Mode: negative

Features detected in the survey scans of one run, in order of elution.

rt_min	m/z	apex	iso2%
0.38	338.879	5.5e6	-
0.38	322.905	4.6e6	-
0.38	216.910	3.7e6	-
0.38	286.866	3.4e6	-
0.38	260.874	2.8e6	-
0.38	202.903	2.6e6	-
0.38	176.044	2.6e6	-
0.38	280.909	2.3e6	-
0.38	354.852	2.2e6	-
0.38	232.935	2.1e6	-
0.38	290.038	1.6e6	-
0.38	274.012	1.6e6	-
0.38	97.959	1.3e6	-
0.38	98.964	1.1e6	-
0.38	166.943	9.7e5	-
0.38	216.919	4.9e6	-
0.38	180.921	3.4e6	-
0.38	338.889	3.4e6	-
0.38	196.947	3.0e6	-
0.38	322.915	2.8e6	-
0.38	259.023	2.1e6	-
0.38	329.161	1.4e6	-
0.38	300.933	1.1e6	-
0.39	180.931	5.8e6	-
0.39	375.139	5.6e6	-
0.39	270.901	5.6e6	-
0.39	232.945	5.4e6	-
0.39	216.929	4.3e6	-
0.39	223.995	3.2e6	-
0.39	286.875	1.9e6	-
0.39	391.114	1.8e6	-
0.39	328.964	1.8e6	-
0.39	354.863	1.7e6	-
0.39	285.108	1.6e6	-
0.39	344.938	1.4e6	-
0.39	232.903	1.4e6	-
0.39	223.985	1.4e6	-
0.39	142.975	1.2e6	-
0.39	113.980	1.2e6	-
0.39	174.956	1.2e6	-
0.39	274.022	1.2e6	-
0.39	284.917	1.1e6	-
0.39	250.996	1.0e6	-
0.39	146.095	9.7e5	-
0.39	251.981	8.7e5	-
0.39	391.960	8.5e5	-
0.40	222.000	6.7e6	-
0.40	238.994	5.9e6	-
0.40	102.956	5.2e6	-
0.40	237.974	5.2e6	-
0.40	322.150	3.2e6	-
0.40	161.994	3.2e6	-
0.40	215.008	3.2e6	-
0.40	240.011	2.7e6	-
0.40	299.134	2.6e6	-
0.40	282.037	2.3e6	-
0.40	238.024	2.3e6	-
0.40	289.988	2.0e6	-
0.40	251.006	1.9e6	-
0.40	305.962	1.9e6	-
0.40	273.972	1.8e6	-
0.40	267.022	1.7e6	-
0.40	104.953	1.7e6	-
0.40	307.999	1.6e6	-
0.40	154.928	1.5e6	-
0.40	288.098	1.5e6	-
0.40	314.134	1.5e6	-
0.40	289.946	1.3e6	-
0.40	377.068	1.2e6	-
0.40	212.021	1.1e6	-
0.40	118.930	1.0e6	-
0.40	323.972	1.0e6	-
0.40	239.969	9.3e5	-
0.40	393.042	8.6e5	-
0.41	200.018	5.9e6	-
0.41	217.120	5.5e6	-
0.41	156.078	4.3e6	-
0.41	224.078	3.9e6	-
0.41	309.081	3.8e6	-
0.41	341.193	3.1e6	-
0.41	293.064	3.0e6	-
0.41	247.131	2.8e6	-
0.41	327.141	2.8e6	-
0.41	285.083	2.5e6	-
0.41	247.034	2.4e6	-
0.41	213.050	2.4e6	-
0.41	174.101	2.2e6	-
0.41	71.013	2.1e6	-
0.41	274.046	2.1e6	-
0.41	297.061	2.0e6	-
0.41	325.054	2.0e6	-
0.41	331.114	1.9e6	-
0.41	350.157	1.9e6	-
0.41	316.104	1.6e6	-
0.41	369.200	1.6e6	-
0.41	189.005	1.6e6	-
0.41	296.124	1.4e6	-
0.41	310.153	1.3e6	-
0.41	211.084	1.2e6	-
0.41	350.106	1.1e6	-
